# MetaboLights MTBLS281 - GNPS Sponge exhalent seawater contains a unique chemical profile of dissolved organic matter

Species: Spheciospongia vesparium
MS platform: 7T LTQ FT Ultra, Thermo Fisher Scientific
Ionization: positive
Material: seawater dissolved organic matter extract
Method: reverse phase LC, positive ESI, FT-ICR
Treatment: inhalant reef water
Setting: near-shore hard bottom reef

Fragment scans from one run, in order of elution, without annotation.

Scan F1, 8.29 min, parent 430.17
mass, relative abundance
230.103, 3
287.152, 4
325.307, 3
332.151, 3
338.147, 3
348.226, 3
350.179, 5
367.173, 6
368.167, 8
369.127, 6
370.155, 9
371.276, 4
383.182, 3
384.173, 9
385.092, 9
386.237, 21
387.340, 4
393.246, 5
394.157, 23
395.061, 14
398.321, 5
400.163, 6
402.329, 3
411.315, 33
412.133, 100
413.073, 34
414.073, 4
421.296, 6

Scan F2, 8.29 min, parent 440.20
mass, relative abundance
312.285, 3
322.195, 2
340.979, 2
350.145, 3
352.110, 3
353.355, 2
363.220, 2
366.066, 3
368.074, 2
376.328, 2
377.012, 2
378.099, 5
379.173, 2
380.180, 5
381.153, 2
394.159, 11
395.160, 8
396.149, 10
397.118, 5
404.178, 13
405.070, 8
408.259, 5
410.240, 3
411.226, 2
421.247, 17
422.155, 100
423.126, 25
430.933, 6

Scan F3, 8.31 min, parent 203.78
mass, relative abundance
108.873, 4
119.087, 3
125.869, 25
132.120, 3
138.076, 3
143.915, 2
145.001, 3
146.998, 6
157.033, 6
158.112, 7
159.174, 5
160.019, 10
161.027, 13
162.099, 21
163.037, 3
168.095, 23
168.993, 2
172.075, 6
174.049, 6
175.107, 24
176.105, 27
177.121, 3
181.122, 4
185.012, 44
185.999, 100
187.175, 11
188.095, 7
189.091, 8

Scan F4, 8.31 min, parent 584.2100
mass, relative abundance
345.132, 3
375.327, 3
438.992, 3
456.240, 3
485.163, 3
504.325, 8
505.164, 3
512.079, 3
522.287, 6
524.286, 4
530.023, 3
537.278, 4
538.517, 5
539.253, 14
540.236, 21
541.094, 3
541.742, 3
547.451, 6
548.240, 18
549.136, 12
552.182, 3
552.826, 3
554.263, 4
565.284, 29
566.161, 100
567.132, 23
568.174, 5
574.863, 7

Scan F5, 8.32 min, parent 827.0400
mass, relative abundance
281.158, 12
384.985, 12
558.104, 8
645.210, 9
647.561, 18
697.260, 13
710.893, 13
722.316, 9
727.505, 9
729.019, 8
737.069, 11
737.571, 11
747.330, 17
764.501, 11
765.337, 12
767.150, 9
779.423, 9
782.368, 33
783.224, 17
789.986, 11
790.778, 12
791.420, 16
794.888, 12
795.998, 25
799.301, 10
808.323, 97
809.207, 100
810.370, 10

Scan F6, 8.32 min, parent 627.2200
mass, relative abundance
495.807, 3
524.420, 3
527.195, 4
554.420, 3
555.244, 3
563.346, 2
565.100, 9
566.251, 2
573.090, 3
573.651, 3
581.128, 3
582.211, 6
583.102, 13
586.335, 3
590.076, 3
591.000, 9
591.552, 2
595.224, 3
596.238, 4
597.073, 7
599.411, 5
605.179, 3
608.320, 20
609.160, 100
610.261, 23
611.219, 3
617.672, 3
618.826, 4

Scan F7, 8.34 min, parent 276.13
mass, relative abundance
162.966, 3
187.974, 4
190.088, 8
201.982, 6
202.953, 3
204.122, 4
205.137, 4
214.232, 5
216.211, 8
217.070, 4
218.129, 6
228.886, 3
230.100, 11
231.127, 10
232.117, 14
233.070, 4
234.081, 10
240.102, 5
244.049, 9
245.131, 22
246.181, 17
247.043, 3
248.130, 9
257.165, 10
258.126, 100
259.063, 16
261.025, 5
266.980, 4

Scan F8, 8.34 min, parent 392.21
mass, relative abundance
286.166, 2
288.224, 2
292.124, 1
302.232, 1
310.346, 2
317.078, 2
318.230, 1
319.086, 1
320.181, 2
328.190, 3
329.030, 2
330.181, 7
331.191, 3
332.156, 2
332.982, 1
334.227, 3
338.181, 2
346.232, 100
347.174, 9
348.219, 16
349.131, 3
356.226, 7
357.222, 2
360.157, 3
364.153, 2
374.098, 67
375.141, 11
382.887, 2

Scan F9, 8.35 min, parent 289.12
mass, relative abundance
189.161, 1
217.126, 2
228.276, 1
229.278, 2
243.074, 4
244.164, 2
245.155, 4
252.313, 1
253.075, 15
259.113, 2
261.101, 2
270.223, 9
271.054, 100
272.138, 3

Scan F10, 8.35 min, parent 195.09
mass, relative abundance
69.934, 2
89.060, 4
106.939, 1
110.029, 2
121.052, 1
122.090, 1
124.020, 1
125.033, 1
127.051, 1
132.953, 5
135.174, 3
135.978, 5
137.098, 2
137.970, 100
139.041, 2
148.994, 11
150.033, 4
151.028, 7
152.109, 5
153.109, 7
153.868, 5
159.062, 3
163.027, 2
167.062, 11
176.109, 4
177.026, 42
178.139, 8
179.008, 3

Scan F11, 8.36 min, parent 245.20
mass, relative abundance
113.949, 100
131.990, 6
144.968, 1
168.145, 14
171.025, 2
185.094, 3
186.073, 49
186.948, 1
189.190, 2
199.074, 8
200.069, 3
201.258, 4
201.932, 3
203.074, 5
204.086, 2
209.172, 1
210.101, 10
213.064, 2
215.162, 3
216.037, 3
217.101, 8
218.061, 3
221.867, 2
227.021, 38
228.155, 34
230.260, 2

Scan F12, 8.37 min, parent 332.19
mass, relative abundance
202.168, 5
214.066, 3
232.182, 3
242.134, 3
243.057, 3
244.047, 3
245.215, 6
258.146, 4
259.134, 3
260.097, 4
262.095, 3
268.164, 4
270.161, 7
271.282, 3
272.166, 16
274.207, 7
276.055, 4
286.176, 28
287.079, 8
288.189, 16
289.006, 3
296.085, 8
297.117, 5
300.305, 4
304.263, 5
314.175, 100
315.161, 27
323.655, 4

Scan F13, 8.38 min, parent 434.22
mass, relative abundance
242.210, 3
345.079, 4
346.263, 3
354.191, 2
356.183, 3
361.087, 3
370.146, 3
371.052, 2
372.253, 8
373.118, 5
374.168, 5
381.015, 2
388.183, 18
389.193, 11
390.200, 23
391.234, 7
393.320, 2
398.201, 16
399.066, 9
402.120, 5
402.977, 2
404.182, 6
406.082, 3
415.191, 10
416.199, 100
417.147, 34
425.114, 3
425.793, 3

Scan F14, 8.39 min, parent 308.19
mass, relative abundance
175.044, 5
192.046, 7
193.171, 4
210.228, 3
221.164, 3
222.079, 3
230.204, 4
244.201, 5
246.110, 7
248.161, 10
250.102, 3
252.123, 3
261.203, 5
262.114, 21
263.195, 8
264.181, 16
265.017, 3
272.103, 26
273.099, 4
275.171, 3
276.014, 5
277.108, 3
278.076, 3
280.106, 3
289.214, 14
290.148, 100
291.153, 15
299.259, 4

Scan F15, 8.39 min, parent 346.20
mass, relative abundance
190.158, 3
216.178, 4
232.252, 3
246.309, 3
248.263, 14
249.139, 3
258.210, 8
268.024, 5
272.071, 3
274.233, 4
282.100, 5
284.167, 8
285.119, 3
286.068, 7
287.302, 4
300.184, 17
301.148, 8
302.043, 17
303.158, 6
310.110, 9
311.104, 5
315.081, 3
317.223, 4
318.152, 7
327.244, 8
328.191, 100
329.112, 32
337.317, 3

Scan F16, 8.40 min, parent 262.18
mass, relative abundance
159.983, 6
161.157, 3
174.163, 3
175.116, 5
188.091, 5
189.171, 3
190.147, 6
192.042, 4
200.222, 3
201.103, 3
202.123, 10
203.067, 5
204.192, 3
205.168, 4
216.091, 20
217.094, 6
218.214, 13
220.077, 9
225.991, 10
230.017, 3
230.913, 3
232.917, 3
234.175, 4
244.077, 100
245.078, 22
247.070, 5
247.991, 3
253.100, 3

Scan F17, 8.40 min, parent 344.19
mass, relative abundance
202.093, 3
211.928, 3
214.169, 3
242.198, 3
243.096, 4
250.074, 4
252.877, 3
258.176, 4
270.296, 4
272.136, 4
280.203, 3
282.103, 8
284.046, 13
285.087, 4
286.250, 3
298.142, 19
299.135, 8
300.130, 16
301.155, 4
308.183, 13
309.154, 9
314.162, 3
316.052, 5
324.952, 3
326.125, 100
327.091, 32
329.232, 4
334.907, 4

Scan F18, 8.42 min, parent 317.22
mass, relative abundance
161.921, 2
163.114, 2
175.000, 2
200.193, 1
214.109, 1
229.152, 1
243.219, 3
244.080, 2
245.233, 3
253.055, 2
254.196, 2
255.073, 2
257.155, 13
258.152, 1
259.121, 2
269.162, 16
271.124, 9
272.094, 3
273.129, 11
274.044, 3
275.859, 1
281.172, 13
285.022, 4
287.103, 100
289.055, 5
290.016, 2
299.084, 82
300.138, 14

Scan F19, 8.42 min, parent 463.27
mass, relative abundance
202.983, 2
345.293, 2
362.156, 24
362.758, 2
400.257, 2
401.219, 5
402.226, 4
403.167, 2
404.300, 3
409.372, 3
410.184, 2
412.825, 3
417.168, 6
418.182, 7
419.231, 12
420.353, 4
427.172, 20
428.192, 4
432.351, 20
433.154, 5
435.125, 3
444.118, 15
445.140, 95
446.149, 32
447.230, 2
453.688, 7
454.295, 100
454.843, 9

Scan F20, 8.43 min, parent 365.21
mass, relative abundance
248.232, 2
258.196, 3
261.142, 3
278.038, 4
286.127, 3
291.197, 3
302.292, 3
303.277, 4
304.173, 28
305.245, 3
306.275, 3
318.196, 8
319.067, 11
320.144, 8
321.121, 12
322.159, 5
329.065, 9
330.075, 3
332.213, 9
333.117, 11
334.372, 2
335.215, 4
337.155, 6
346.218, 27
347.135, 100
348.244, 31
355.678, 3
356.180, 4

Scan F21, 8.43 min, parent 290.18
mass, relative abundance
124.069, 4
149.963, 2
192.054, 2
202.081, 3
203.203, 3
204.138, 3
218.106, 4
226.089, 5
228.109, 3
230.086, 9
231.199, 2
232.075, 4
233.999, 3
244.145, 16
245.206, 7
246.147, 15
247.133, 3
248.206, 2
254.138, 13
258.163, 6
258.992, 3
260.138, 4
261.109, 11
262.205, 7
271.186, 10
272.026, 100
273.041, 14
275.092, 7

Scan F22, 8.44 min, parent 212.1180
mass, relative abundance
93.883, 83
118.925, 96
151.007, 1
152.077, 13
166.195, 7
170.105, 2
179.918, 2
184.063, 3
194.044, 53
195.057, 100
196.174, 1

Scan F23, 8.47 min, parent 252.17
mass, relative abundance
137.923, 8
151.965, 1
165.080, 1
166.031, 28
175.111, 2
177.114, 1
178.101, 2
182.183, 1
192.058, 4
192.922, 2
194.092, 100
206.122, 5
208.115, 3
210.136, 1
215.979, 1
217.246, 2
220.078, 1
224.086, 2
233.093, 1
234.035, 77
235.106, 8

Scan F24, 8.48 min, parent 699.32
mass, relative abundance
434.998, 3
471.944, 3
477.212, 3
488.201, 4
508.744, 6
549.493, 4
601.273, 4
611.482, 4
618.113, 3
619.040, 5
634.732, 4
636.167, 3
637.326, 8
639.266, 4
649.836, 4
653.021, 3
654.080, 4
655.238, 21
662.399, 3
663.094, 16
664.035, 6
667.083, 3
669.234, 4
670.141, 3
672.140, 3
681.147, 100
682.105, 29
689.842, 6

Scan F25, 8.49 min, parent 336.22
mass, relative abundance
178.106, 4
198.179, 4
206.074, 2
222.023, 2
230.166, 2
236.209, 3
248.277, 3
256.027, 2
262.239, 2
263.216, 2
272.002, 7
273.248, 2
274.167, 8
275.155, 3
276.039, 6
290.125, 15
291.352, 2
292.184, 8
294.056, 2
300.192, 12
301.144, 4
304.110, 4
306.215, 3
307.129, 2
308.029, 3
318.143, 100
319.019, 19
326.969, 5

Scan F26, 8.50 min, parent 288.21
mass, relative abundance
186.135, 2
187.162, 2
187.999, 2
198.163, 2
201.188, 2
202.232, 2
203.096, 2
216.190, 3
223.913, 2
226.072, 2
228.127, 7
230.219, 2
232.160, 8
242.150, 8
243.217, 4
244.127, 17
246.123, 5
252.131, 5
253.045, 4
255.949, 3
257.184, 21
258.173, 54
260.218, 9
265.105, 2
269.183, 23
270.160, 100
271.063, 17
278.692, 2

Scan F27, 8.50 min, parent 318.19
mass, relative abundance
200.194, 2
202.071, 2
204.100, 3
214.188, 2
216.018, 3
219.012, 8
228.276, 3
230.207, 4
232.160, 3
240.201, 2
244.237, 3
245.160, 3
254.111, 6
256.149, 7
257.102, 2
258.164, 8
259.120, 4
260.219, 4
272.072, 26
273.104, 5
274.151, 21
282.074, 13
286.024, 5
288.097, 21
290.211, 8
300.085, 100
300.939, 21
308.676, 6

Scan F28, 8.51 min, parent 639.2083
mass, relative abundance
538.056, 5
550.432, 3
552.299, 4
557.234, 3
558.789, 3
559.933, 3
575.869, 5
576.539, 5
577.392, 9
585.042, 8
593.143, 6
594.214, 5
594.910, 4
595.429, 13
596.378, 4
602.230, 4
603.101, 11
603.735, 7
604.410, 6
607.165, 9
608.176, 4
609.259, 3
611.108, 4
614.223, 4
620.187, 21
621.096, 100
622.131, 13
629.456, 8

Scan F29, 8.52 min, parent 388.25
mass, relative abundance
263.122, 2
272.025, 1
288.088, 1
289.119, 2
296.157, 1
300.204, 1
314.205, 2
316.111, 2
324.068, 1
326.210, 3
327.260, 2
328.154, 2
329.140, 2
334.169, 1
342.123, 9
343.093, 4
344.189, 12
345.244, 1
346.149, 1
352.163, 5
353.018, 3
356.187, 2
357.232, 1
358.111, 2
360.211, 3
370.117, 39
371.189, 100
378.989, 1

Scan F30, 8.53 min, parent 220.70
mass, relative abundance
133.136, 3
136.015, 2
137.065, 3
147.065, 2
148.032, 3
149.011, 3
150.995, 4
160.150, 5
161.097, 4
162.067, 4
164.129, 5
165.064, 2
174.075, 13
174.915, 10
176.072, 14
177.004, 17
178.087, 8
179.071, 10
188.061, 10
190.065, 4
190.948, 7
192.055, 9
192.999, 16
202.052, 98
203.050, 100
204.039, 18
205.150, 9
206.089, 3

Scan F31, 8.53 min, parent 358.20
mass, relative abundance
147.071, 4
148.154, 3
206.001, 3
257.060, 3
280.209, 7
284.245, 6
294.147, 3
294.956, 4
296.101, 9
296.999, 4
298.090, 10
300.264, 4
312.186, 15
313.073, 7
314.197, 25
315.209, 6
316.177, 5
322.089, 13
323.048, 5
326.157, 12
328.163, 5
330.141, 5
336.086, 3
339.123, 4
339.686, 9
340.192, 100
341.089, 34
348.940, 7

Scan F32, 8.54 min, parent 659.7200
mass, relative abundance
279.272, 6
468.210, 5
508.305, 5
513.204, 5
551.017, 5
588.066, 4
594.402, 3
595.175, 3
597.178, 9
598.265, 6
600.165, 3
606.132, 7
611.195, 3
613.206, 7
614.257, 5
615.213, 18
616.163, 15
623.147, 18
624.098, 21
624.917, 4
627.120, 8
632.083, 3
641.088, 100
642.139, 82
642.683, 3
643.205, 7
650.002, 11
650.775, 6

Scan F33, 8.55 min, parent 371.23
mass, relative abundance
133.039, 21
177.060, 21
221.107, 8
265.080, 7
283.152, 11
296.143, 5
298.206, 4
300.183, 4
308.227, 4
309.040, 7
310.317, 6
311.124, 4
324.094, 4
325.086, 13
326.190, 13
327.122, 27
328.164, 10
335.055, 12
338.939, 7
340.372, 4
341.172, 4
342.187, 4
343.109, 6
344.203, 4
352.118, 20
353.097, 100
354.102, 34
362.136, 6

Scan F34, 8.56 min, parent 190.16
mass, relative abundance
105.006, 3
106.954, 5
119.985, 59
121.033, 52
134.026, 30
134.956, 5
145.995, 11
146.995, 14
148.000, 16
149.115, 11
154.010, 3
157.165, 2
160.042, 5
161.145, 9
161.994, 17
172.028, 100
173.010, 29
174.998, 11

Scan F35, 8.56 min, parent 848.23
mass, relative abundance
346.197, 7
421.062, 8
465.993, 7
484.218, 8
490.069, 6
602.243, 12
634.169, 20
634.882, 7
662.889, 8
695.240, 9
729.848, 7
738.265, 6
745.076, 7
768.492, 6
793.623, 10
794.185, 16
795.253, 8
802.118, 11
803.085, 18
804.143, 15
812.101, 56
815.465, 10
819.521, 8
820.637, 18
829.214, 7
829.752, 71
830.302, 100
830.920, 11

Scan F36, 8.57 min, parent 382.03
mass, relative abundance
294.027, 3
295.204, 3
296.105, 2
298.248, 2
302.170, 3
308.029, 3
318.212, 4
319.134, 3
320.185, 11
321.243, 5
322.234, 6
328.151, 2
335.276, 5
336.142, 10
337.088, 5
338.206, 11
345.240, 4
346.061, 14
347.031, 4
349.108, 3
350.082, 6
350.968, 3
352.245, 3
354.253, 4
363.194, 29
364.155, 100
365.202, 11
373.686, 2

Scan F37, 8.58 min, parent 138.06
mass, relative abundance
68.975, 8
94.971, 7
95.912, 100
97.953, 2
100.112, 3
108.999, 9
110.000, 82
111.043, 26
119.869, 91
121.001, 39

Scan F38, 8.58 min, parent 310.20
mass, relative abundance
111.973, 2
124.047, 2
178.101, 2
196.216, 2
222.096, 2
235.269, 3
236.062, 4
246.141, 3
247.047, 2
248.122, 9
249.017, 2
250.079, 15
251.047, 2
256.239, 2
257.119, 2
263.158, 6
264.187, 22
265.134, 4
266.291, 22
267.119, 3
274.297, 16
275.227, 3
278.131, 5
280.091, 3
282.066, 3
291.090, 2
292.144, 100
293.087, 9

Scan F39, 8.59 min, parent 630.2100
mass, relative abundance
438.096, 3
460.228, 3
484.220, 3
519.290, 3
549.910, 4
551.217, 3
562.800, 4
568.377, 9
569.347, 4
570.202, 3
576.218, 7
585.261, 10
586.105, 15
586.989, 3
593.233, 7
594.235, 13
594.904, 14
598.023, 5
599.157, 3
601.425, 2
602.372, 2
603.662, 3
610.761, 3
611.311, 14
612.145, 100
613.065, 23
620.753, 12
621.825, 6

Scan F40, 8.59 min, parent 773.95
mass, relative abundance
491.712, 4
496.268, 5
548.974, 5
552.312, 5
601.635, 4
604.331, 4
650.051, 4
653.719, 4
676.357, 5
694.275, 5
711.054, 10
711.780, 7
712.302, 12
719.776, 10
720.540, 4
729.183, 23
730.107, 30
736.671, 7
737.299, 18
738.233, 21
742.302, 4
743.323, 10
751.360, 8
755.087, 63
756.033, 100
757.017, 10
764.240, 4
764.820, 7

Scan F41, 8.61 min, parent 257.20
mass, relative abundance
83.868, 10
114.086, 4
144.043, 5
156.034, 100
180.135, 4
195.046, 1
198.120, 78
211.004, 1
212.150, 1
212.936, 5
215.096, 1
225.252, 1
229.165, 2
238.107, 3
239.143, 44
240.050, 3

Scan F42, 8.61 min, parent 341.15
mass, relative abundance
99.927, 39
224.246, 2
241.036, 2
242.112, 2
245.074, 2
251.092, 2
263.223, 2
277.134, 2
278.063, 4
279.093, 3
280.168, 3
281.064, 3
281.961, 2
293.968, 2
295.163, 10
296.099, 100
297.205, 4
298.141, 3
304.206, 2
305.060, 7
309.077, 3
310.306, 2
311.061, 3
313.103, 2
322.206, 14
323.039, 57
324.117, 10
332.041, 5

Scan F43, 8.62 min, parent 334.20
mass, relative abundance
140.062, 2
176.093, 3
190.109, 3
204.121, 3
220.153, 2
231.207, 2
234.107, 5
244.172, 2
260.095, 3
261.051, 1
262.122, 2
270.140, 5
272.189, 6
274.182, 7
275.109, 2
288.195, 13
289.144, 3
290.161, 10
291.062, 2
298.050, 8
299.143, 2
301.985, 2
304.223, 2
306.205, 4
315.331, 2
316.164, 100
317.100, 9
325.026, 3

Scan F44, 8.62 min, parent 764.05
mass, relative abundance
372.199, 5
395.012, 4
451.694, 4
500.336, 4
603.256, 7
622.644, 9
639.442, 5
646.250, 4
699.168, 6
702.176, 13
703.236, 6
710.205, 5
710.893, 5
718.316, 8
719.185, 13
720.309, 25
727.948, 17
728.796, 12
731.429, 4
733.409, 10
740.202, 4
741.690, 7
745.099, 62
746.138, 100
746.926, 20
751.305, 6
754.350, 5
755.026, 15

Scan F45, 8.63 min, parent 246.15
mass, relative abundance
190.132, 1
200.154, 2
202.075, 2
214.106, 1
215.062, 100
215.928, 1
217.049, 1
218.027, 3
228.123, 12
228.978, 3

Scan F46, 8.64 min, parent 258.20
mass, relative abundance
83.937, 12
84.905, 1
113.942, 5
125.983, 1
144.031, 5
156.075, 100
157.049, 15
180.093, 3
198.076, 86
199.112, 15
212.014, 2
222.216, 1
230.193, 1
239.120, 37
240.120, 20
241.145, 2

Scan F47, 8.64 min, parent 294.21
mass, relative abundance
97.919, 2
127.972, 3
149.972, 2
178.046, 2
194.150, 2
207.095, 2
218.094, 2
220.158, 2
222.169, 2
229.942, 5
232.002, 5
233.201, 2
234.164, 5
235.000, 2
247.235, 2
248.134, 17
250.202, 51
250.912, 2
252.063, 2
258.152, 6
259.051, 3
262.184, 5
264.068, 2
266.025, 3
275.106, 5
276.104, 100
277.113, 8
285.302, 2

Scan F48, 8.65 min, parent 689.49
mass, relative abundance
479.150, 5
544.584, 6
580.900, 4
590.990, 5
599.212, 4
600.283, 5
601.330, 5
607.332, 4
616.396, 4
625.440, 5
627.347, 10
630.183, 4
635.123, 4
645.040, 25
645.766, 13
646.508, 4
648.863, 5
653.189, 16
654.136, 14
657.217, 5
658.329, 4
659.396, 6
670.542, 4
671.119, 100
672.080, 28
673.296, 5
680.018, 7
680.891, 8

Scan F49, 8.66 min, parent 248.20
mass, relative abundance
98.093, 4
107.994, 16
109.894, 3
149.007, 13
159.068, 3
160.022, 5
160.977, 7
162.134, 6
174.086, 4
176.175, 4
177.041, 7
188.102, 4
189.175, 4
190.165, 5
192.027, 4
199.135, 5
202.122, 15
203.076, 9
204.026, 15
205.035, 7
206.135, 5
212.092, 4
215.947, 6
217.138, 19
218.059, 4
220.187, 12
230.140, 100
231.013, 15

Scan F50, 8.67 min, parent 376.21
mass, relative abundance
276.099, 5
286.206, 3
290.139, 3
296.165, 3
302.144, 4
303.237, 3
304.128, 3
313.109, 3
314.135, 11
315.215, 3
316.155, 6
322.165, 3
329.129, 4
330.139, 13
331.224, 12
332.161, 18
333.281, 5
334.286, 3
339.082, 3
340.144, 13
341.004, 7
344.124, 5
346.354, 4
348.148, 5
357.190, 21
358.124, 100
359.103, 38
376.213, 18

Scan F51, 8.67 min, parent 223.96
mass, relative abundance
123.861, 3
138.105, 3
146.982, 3
149.017, 3
150.124, 4
153.071, 3
154.173, 3
161.107, 4
162.861, 5
164.117, 7
164.923, 9
177.054, 13
178.060, 23
179.023, 8
180.030, 6
181.088, 11
182.041, 7
182.923, 6
191.240, 5
192.197, 9
194.107, 4
195.112, 8
196.013, 13
205.038, 62
206.011, 100
207.091, 12
207.975, 4
214.879, 5
